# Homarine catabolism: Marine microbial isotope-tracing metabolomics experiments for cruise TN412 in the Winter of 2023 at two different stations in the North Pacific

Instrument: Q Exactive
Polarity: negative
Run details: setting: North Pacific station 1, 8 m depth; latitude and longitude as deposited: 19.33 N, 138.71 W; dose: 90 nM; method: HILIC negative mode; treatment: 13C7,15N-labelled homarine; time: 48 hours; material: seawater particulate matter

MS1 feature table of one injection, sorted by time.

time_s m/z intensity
330 95.024 6.7e4
331 214.081 1.6e5
331 61.027 7.9e4
331 71.013 5.4e4
331 222.970 3.2e4
332 132.056 2.0e5
332 82.029 1.5e5
332 81.045 8.1e4
332 163.062 6.5e4
332 194.906 5.0e4
332 72.992 4.9e4
332 100.039 2.7e4
333 61.004 6.5e4
333 157.011 5.0e4
333 212.876 3.9e4
333 238.127 3.7e4
333 143.071 2.6e4
334 114.935 9.9e4
336 88.987 4.6e4
336 325.185 3.5e4
337 61.005 5.3e4
338 172.957 5.9e4
338 163.076 4.2e4
339 146.024 4.8e4
340 61.027 9.8e4
342 272.019 5.4e4
342 80.916 3.8e4
342 204.913 2.9e4
343 91.029 1.6e5
343 207.066 1.3e5
343 107.024 5.6e4
345 157.011 4.1e4
345 226.972 3.9e4
347 214.081 1.5e5
349 188.905 7.8e4
349 129.018 5.1e4
349 80.916 2.5e4
350 114.935 9.8e4
350 238.128 5.9e4
352 112.984 3.2e4
353 211.882 8.1e4
353 154.087 6.9e4
354 123.055 6.3e4
354 273.918 5.5e4
355 91.029 2.6e5
355 82.040 2.5e5
355 65.013 2.0e5
355 132.056 1.7e5
355 92.024 1.7e5
355 145.051 1.6e5
355 81.045 1.1e5
355 105.045 1.0e5
355 82.029 9.2e4
355 121.051 8.8e4
355 61.027 8.6e4
355 133.051 7.3e4
355 150.067 5.7e4
355 313.910 5.3e4
355 283.630 4.3e4
355 120.056 7.7e4
355 96.959 7.7e4
355 252.930 6.9e4
355 136.051 4.9e4
356 171.067 7.2e4
357 273.077 4.2e4
358 114.935 1.1e5
358 207.945 5.5e4
359 103.998 4.3e4
360 62.984 1.9e5
360 61.978 8.1e4
360 473.283 5.7e4
360 401.899 5.3e4
361 161.913 9.3e4
361 316.921 5.8e4
361 146.024 4.6e4
361 115.920 3.7e4
362 101.980 4.9e4
362 311.169 3.9e4
363 209.949 9.3e4
363 61.027 9.2e4
363 61.004 6.2e4
363 231.944 5.2e4
364 109.040 2.5e5
364 107.035 1.9e5
364 91.029 1.6e5
364 86.024 6.5e4
365 114.935 1.1e5
365 141.001 1.1e5
365 212.017 5.4e4
365 129.018 5.2e4
365 61.007 4.1e4
366 61.017 1.4e5
368 61.036 6.5e4
369 124.014 2.6e4
370 249.970 1.6e5
370 283.630 4.8e4
371 91.039 1.2e5
371 473.283 5.3e4
372 157.011 4.4e4
372 101.980 4.1e4
373 148.112 5.5e4
373 330.010 4.1e4
376 311.169 3.9e4
378 238.128 5.2e4
378 212.876 4.5e4
379 214.080 2.2e5
379 143.057 1.3e5
379 199.170 5.7e4
380 109.040 1.5e5
380 107.035 1.5e5
380 91.029 1.4e5
380 132.056 1.1e5
380 82.040 1.0e5
380 61.036 8.8e4
380 224.046 8.3e4
380 293.176 6.9e4
380 560.876 2.8e4
381 290.018 7.8e4
381 239.107 3.0e4
384 142.053 3.8e4
385 172.007 8.9e4
385 239.140 7.8e4
385 61.027 6.7e4
385 135.970 6.3e4
385 101.023 2.9e4
386 143.063 2.7e4
386 123.901 2.0e4
387 214.080 1.8e5
387 99.067 7.2e4
387 124.015 2.9e4
389 111.019 8.0e4
389 129.055 4.2e4
390 61.002 1.6e5
390 61.036 6.5e4
390 395.982 3.0e4
391 114.935 8.6e4
392 132.056 5.4e4
395 144.975 7.1e4
395 283.629 4.1e4
397 311.169 4.1e4
397 115.003 3.3e4
398 207.066 5.7e4
398 226.966 3.2e4
399 80.916 3.9e4
400 90.970 3.8e4
400 180.071 3.5e4
400 93.017 2.6e4
401 79.956 3.4e4
401 146.965 1.6e5
401 138.019 8.4e4
401 361.151 4.1e4
401 61.011 4.0e4
401 87.008 3.8e4
401 473.283 3.4e4
402 154.947 2.4e4
403 132.056 9.4e4
405 78.918 2.9e4
406 93.017 3.0e4
407 334.897 8.7e4
408 120.056 6.9e4
408 163.061 3.7e4
408 112.984 3.1e4
409 61.027 8.9e4
409 164.071 8.0e4
409 212.876 4.4e4
410 61.115 2.2e5
410 114.935 7.1e4
410 211.278 4.2e4
411 107.035 1.5e5
411 92.024 8.1e4
412 101.980 3.8e4
415 154.947 3.4e4
417 61.002 1.9e5
417 214.081 1.5e5
417 172.121 4.5e4
419 417.976 4.2e4
420 61.027 7.4e4
421 101.980 4.0e4
422 105.045 4.7e4
424 184.007 7.1e4
424 221.154 3.3e4
424 93.019 3.2e4
424 114.019 3.0e4
425 96.959 7.8e4
425 146.024 5.4e4
425 82.960 5.2e4
425 157.012 4.5e4
426 214.080 1.7e5
426 210.059 1.6e5
426 141.001 1.3e5
426 400.868 1.1e5
426 114.935 8.3e4
426 112.998 4.3e4
426 72.992 3.7e4
429 79.956 1.0e5
429 61.027 9.0e4
429 61.036 8.4e4
429 211.278 4.1e4
429 124.017 3.1e4
430 117.928 5.5e4
431 61.017 1.8e5
431 80.916 4.5e4
432 107.035 1.5e5
432 92.024 8.9e4
433 137.940 1.2e5
434 151.039 4.8e4
434 129.055 4.3e4
434 293.176 3.4e4
435 214.080 2.1e5
435 101.060 1.7e5
435 109.040 1.5e5
435 212.132 6.1e4
436 116.933 4.0e4
437 135.030 1.3e5
437 239.113 3.4e4
437 212.015 3.3e4
438 214.080 1.9e5
438 61.027 9.3e4
438 211.278 4.4e4
438 212.876 3.9e4
438 222.970 3.4e4
439 154.947 4.8e4
439 101.023 4.2e4
440 336.328 5.1e4
440 87.008 5.1e4
443 168.049 1.1e5
444 141.001 1.2e5
446 171.138 4.9e4
446 82.960 4.1e4
447 61.036 7.4e4
449 116.933 3.6e4
449 111.019 3.4e4
450 214.081 2.0e5
450 61.004 8.4e4
450 65.013 5.5e4
451 140.985 6.9e4
452 91.029 9.7e4
452 82.040 7.6e4
452 95.975 3.8e4
452 120.056 3.6e4
452 221.155 2.9e4
452 204.913 2.3e4
453 222.970 3.6e4
453 440.861 3.0e4
454 96.969 3.2e4
455 228.932 2.3e5
455 157.011 5.3e4
455 92.024 4.4e4
455 473.283 3.5e4
456 61.002 1.6e5
456 118.941 2.9e4
457 124.066 2.8e4
457 124.020 2.4e4
458 336.328 3.1e4
458 82.960 2.7e4
459 283.629 4.3e4
461 293.176 4.9e4
461 129.055 4.0e4
461 204.913 3.5e4
462 130.086 1.5e5
462 95.975 3.3e4
463 213.074 1.9e5
463 239.107 2.6e4
464 82.040 6.9e4
464 78.918 3.1e4
464 128.034 2.5e4
465 152.035 2.7e4
466 105.045 4.4e4
467 239.113 2.6e4
468 115.003 4.1e4
469 61.027 8.1e4
469 239.140 6.0e4
470 107.035 1.2e5
470 87.008 4.7e4
471 294.904 1.3e5
471 377.983 7.2e4
471 101.980 3.9e4
472 96.008 2.9e4
473 212.876 2.9e4
474 214.080 1.8e5
474 417.976 5.2e4
475 283.629 4.5e4
475 61.008 4.2e4
475 157.011 4.0e4
475 117.018 3.5e4
475 80.916 3.5e4
478 293.177 4.3e4
478 123.901 4.3e4
478 119.034 2.8e4
480 102.055 1.0e5
481 114.935 4.2e4
482 82.040 1.2e5
483 61.001 1.3e5
484 169.098 2.1e5
484 72.992 4.1e4
484 118.050 2.1e4
485 212.876 3.5e4
485 211.278 3.2e4
486 178.072 1.8e5
486 116.071 1.6e5
486 151.039 4.2e4
487 130.086 8.3e4
488 250.037 5.5e4
488 165.040 4.4e4
488 164.035 3.2e4
490 167.057 1.4e5
490 114.934 4.8e4
491 123.055 1.2e5
491 82.029 1.1e5
491 121.051 1.1e5
491 118.040 1.0e5
491 81.045 9.6e4
491 86.024 9.4e4
491 133.051 8.6e4
491 95.024 8.5e4
491 95.975 2.8e4
493 72.992 3.9e4
493 137.035 3.2e4
494 114.935 4.9e4
494 129.055 2.9e4
495 131.035 9.2e4
495 146.072 4.2e4
495 156.942 2.2e4
496 145.051 1.7e5
496 82.040 1.5e5
496 68.013 1.4e5
496 148.051 9.3e4
496 136.051 8.6e4
496 110.035 8.6e4
496 61.027 7.6e4
496 66.009 6.5e4
496 107.024 6.1e4
496 124.051 5.9e4
496 162.067 5.6e4
496 97.040 4.9e4
496 99.019 4.9e4
496 108.019 4.6e4
498 175.062 4.9e4
498 417.976 3.4e4
499 162.041 1.1e5
499 204.913 3.9e4
500 159.029 9.6e4
500 400.868 5.1e4
500 148.112 4.8e4
500 80.916 3.8e4
501 150.016 1.6e5
501 141.000 9.3e4
501 190.009 9.1e4
501 295.974 3.6e4
502 239.140 4.4e4
503 117.928 5.2e4
503 146.024 4.9e4
503 96.969 3.8e4
504 213.013 5.2e4
505 255.982 5.9e4
505 293.177 3.9e4
505 115.003 3.0e4
505 161.045 2.9e4
506 226.963 2.9e4
507 126.986 7.9e4
507 157.011 4.1e4
507 129.031 3.8e4
508 171.067 9.0e4
508 71.013 5.0e4
508 267.074 3.6e4
508 96.984 2.6e4
509 120.056 1.5e5
509 61.017 1.2e5
509 105.045 1.2e5
509 130.040 1.1e5
509 131.035 1.0e5
509 157.051 8.5e4
509 144.056 3.8e4
509 164.035 3.1e4
509 187.062 2.8e4
510 61.115 2.0e5
511 132.056 2.3e5
511 65.013 2.3e5
511 92.024 1.5e5
511 145.051 1.4e5
511 136.051 1.4e5
511 82.029 1.3e5
511 81.045 1.1e5
511 148.051 1.1e5
511 163.062 1.1e5
511 110.035 1.0e5
511 134.035 1.0e5
511 122.035 9.5e4
511 147.067 7.9e4
511 159.067 7.6e4
511 107.024 6.9e4
511 162.067 6.7e4
511 186.078 6.6e4
511 175.062 5.1e4
511 125.994 4.6e4
511 212.876 3.8e4
511 211.278 3.6e4
511 124.073 2.9e4
512 61.001 1.6e5
512 115.039 6.4e4
